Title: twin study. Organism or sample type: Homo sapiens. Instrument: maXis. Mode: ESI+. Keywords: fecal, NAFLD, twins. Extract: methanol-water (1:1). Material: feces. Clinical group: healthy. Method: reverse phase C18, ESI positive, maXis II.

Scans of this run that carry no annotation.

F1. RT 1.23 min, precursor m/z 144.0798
84.9595 13
85.0669 10
115.0497 11
115.9643 10
122.0196 14
127.0351 16
144.0781 100

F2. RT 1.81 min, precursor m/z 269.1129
134.0982 24
161.1071 13
178.0868 35
190.0510 10
197.1288 23
198.1324 8
205.0993 100
206.1009 12
223.1089 18
225.1199 12
227.0240 9
256.0998 10
267.1037 9
269.1159 71

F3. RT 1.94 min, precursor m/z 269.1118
134.0932 36
161.1072 54
178.0889 45
179.1144 11
188.1141 8
197.1297 43
205.0972 100
206.1051 32
208.0236 8
213.9269 7
223.1041 16
224.1142 17
227.9377 8
269.1154 72

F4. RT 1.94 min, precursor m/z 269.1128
84.0782 8
134.0940 40
161.1064 28
162.0955 6
178.0869 36
179.1131 7
197.1301 19
205.0988 100
206.1011 24
223.1110 15
224.1425 7
225.1241 9
251.0154 6
269.1156 79

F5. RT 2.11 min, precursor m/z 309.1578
104.1067 12
111.1186 12
129.0257 39
131.0697 18
145.0568 15
176.0492 16
181.0520 14
225.0755 27
226.0785 14
257.0292 15
272.1726 36
275.0970 16
280.1194 88
309.1555 100

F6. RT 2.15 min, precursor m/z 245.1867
86.0956 100
132.1031 33
132.9592 8
138.0497 12
157.0946 8
163.1226 10
174.1129 9
199.1780 28
212.0991 17
221.1496 13
222.0917 9
223.0937 14
240.0433 8
245.1872 69

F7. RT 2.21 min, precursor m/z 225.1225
80.0481 7
86.0958 6
122.0232 4
136.1109 26
152.0343 6
153.1378 11
162.0895 8
178.1101 3
181.1335 31
189.1011 6
190.1063 3
208.0952 3
215.1410 4
225.1244 100

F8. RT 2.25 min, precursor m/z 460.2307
155.0850 27
171.0793 15
229.1194 100
248.1593 17
268.1284 39
317.6613 20
325.1508 24
367.2037 17
389.6577 16
399.1932 25
428.5177 15
432.5314 14
449.7729 18
450.2512 23

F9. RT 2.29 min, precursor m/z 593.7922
86.0587 18
137.0617 11
155.0799 21
229.1204 100
254.1471 18
399.1852 15
424.1920 12
424.2221 23
447.6652 11
478.7155 11
496.2290 19
521.2750 11
527.9841 12
593.7861 19

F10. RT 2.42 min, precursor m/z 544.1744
123.0652 9
124.0740 27
138.0922 64
163.0845 11
202.1030 10
325.0609 11
344.0562 8
357.0881 9
385.0873 25
390.0635 36
403.0979 100
404.0991 11
407.0944 23
544.1729 18

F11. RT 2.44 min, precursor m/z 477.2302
83.0600 10
123.0425 11
126.0669 11
159.0957 10
181.1198 12
198.1101 12
240.0700 11
252.1456 11
343.1964 12
366.1302 12
460.2050 11
468.7377 12
475.2417 15
477.2326 100

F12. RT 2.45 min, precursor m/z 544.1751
124.0755 8
138.0904 52
139.0940 6
344.0628 6
372.0525 5
385.0865 5
386.0911 7
390.0651 20
403.0974 100
404.0982 25
405.0939 11
407.0912 50
408.0891 12
544.1772 43

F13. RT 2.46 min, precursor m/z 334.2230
86.0987 7
97.0990 7
125.0945 7
173.1278 17
174.1317 7
189.1066 3
190.1275 4
201.1212 6
215.1291 100
216.1299 9
217.1190 5
221.1290 3
318.1431 4
334.2221 95

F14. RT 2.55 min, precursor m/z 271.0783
96.0856 10
114.0668 15
133.0977 25
151.1190 10
170.0934 10
178.0603 8
185.0743 18
202.0561 8
211.0555 11
224.0653 15
243.0501 11
246.0840 12
271.0805 100

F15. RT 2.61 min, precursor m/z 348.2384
81.0678 13
121.1041 10
122.0610 7
131.0866 7
139.1100 15
146.0833 8
157.1311 13
184.1187 7
229.1437 100
230.1472 19
241.0994 8
261.1274 7
320.9799 8
348.2359 51

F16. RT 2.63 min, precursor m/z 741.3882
77.0367 4
86.0939 9
177.1150 4
180.1019 4
194.9225 4
233.1181 5
239.1374 4
411.1862 5
440.0743 4
462.1699 4
462.2278 4
496.2143 5
569.3286 4
741.3866 100

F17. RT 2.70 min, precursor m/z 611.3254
89.0584 25
133.0849 28
177.1088 6
207.0524 7
225.0598 5
251.0794 7
283.1292 7
331.1702 6
393.2086 8
437.2294 10
608.3157 30
608.8146 8
609.3159 12
611.3224 100

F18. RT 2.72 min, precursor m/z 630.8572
89.0586 100
95.0484 14
133.0858 65
177.1109 30
199.0946 13
201.0838 11
233.0719 20
243.1162 11
251.0866 12
261.1299 12
283.1682 13
349.1773 11
525.2901 11
608.3208 15

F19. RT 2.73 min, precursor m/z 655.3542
87.0425 15
89.0576 47
133.0848 39
177.1138 10
221.1373 6
305.1552 6
349.1821 7
371.2213 7
437.2376 8
481.2740 7
633.8454 6
652.3428 30
652.8461 9
655.3513 100

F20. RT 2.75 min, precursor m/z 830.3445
120.0799 7
124.0736 24
134.0961 3
138.0896 4
179.0910 4
180.1023 100
181.1027 8
301.1536 5
303.1709 71
304.1663 8
403.0970 13
528.1801 13
529.1876 8
830.3436 11

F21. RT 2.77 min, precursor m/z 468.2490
196.0988 14
197.1046 15
209.1097 13
210.1151 13
211.1225 40
225.1367 22
269.1298 12
270.1341 13
271.1443 18
285.1599 45
286.1631 14
344.1727 100
345.1731 23
468.2498 76

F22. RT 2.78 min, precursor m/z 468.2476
121.0878 10
195.0919 10
196.0933 12
209.1045 20
211.1245 55
225.1391 29
226.1500 17
270.1345 24
271.1375 17
285.1583 39
343.1662 16
344.1730 100
466.2916 9
468.2498 50

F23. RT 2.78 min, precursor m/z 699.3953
133.0853 100
155.0978 25
206.1143 24
229.9956 19
298.1407 20
313.0103 19
383.1377 25
393.2097 23
420.2378 27
467.2367 23
471.2657 20
591.3106 32
696.3624 62
697.8907 40

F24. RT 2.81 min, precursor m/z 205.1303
121.9638 10
141.0958 7
178.1246 14
187.1201 11
205.1331 100

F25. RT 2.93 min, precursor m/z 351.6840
124.0763 55
125.0814 36
126.0911 22
166.0856 20
259.1306 26
263.1161 22
280.1349 21
285.1272 21
289.1449 47
303.1351 22
333.6663 25
337.6875 22
342.6748 54
351.6848 100

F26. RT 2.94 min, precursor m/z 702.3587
134.0945 13
275.1149 13
303.1184 13
321.1241 15
343.1704 13
380.1728 24
382.1422 17
410.1778 13
452.1891 25
453.1982 23
455.2021 17
577.2725 19
578.2850 31
702.3607 100

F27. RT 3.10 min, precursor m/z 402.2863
85.0293 5
95.0876 7
121.0975 7
138.1373 8
155.1382 5
157.1027 5
163.1464 5
181.1546 6
205.0848 6
211.0834 5
225.0689 5
231.0465 6
241.1936 5
402.2893 100

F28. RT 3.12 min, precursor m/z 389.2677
81.0695 9
145.0985 8
157.0980 8
261.1794 9
335.2363 19
336.2380 9
343.2605 12
353.2484 75
354.2546 17
355.2645 22
371.2591 100
372.2629 27
373.2740 15
389.2703 86

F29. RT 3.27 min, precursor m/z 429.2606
93.0707 7
181.1052 6
231.1117 7
247.0858 5
255.1258 8
274.0583 6
319.2438 5
355.2354 6
371.2578 13
372.2643 10
409.2523 6
426.7701 6
427.2605 8
429.2637 100

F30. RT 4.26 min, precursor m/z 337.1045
81.0694 11
99.0439 13
123.0415 10
154.0795 8
154.9390 11
160.0075 8
177.1306 8
207.0660 12
223.1346 12
252.0724 12
320.2218 13
337.1018 100
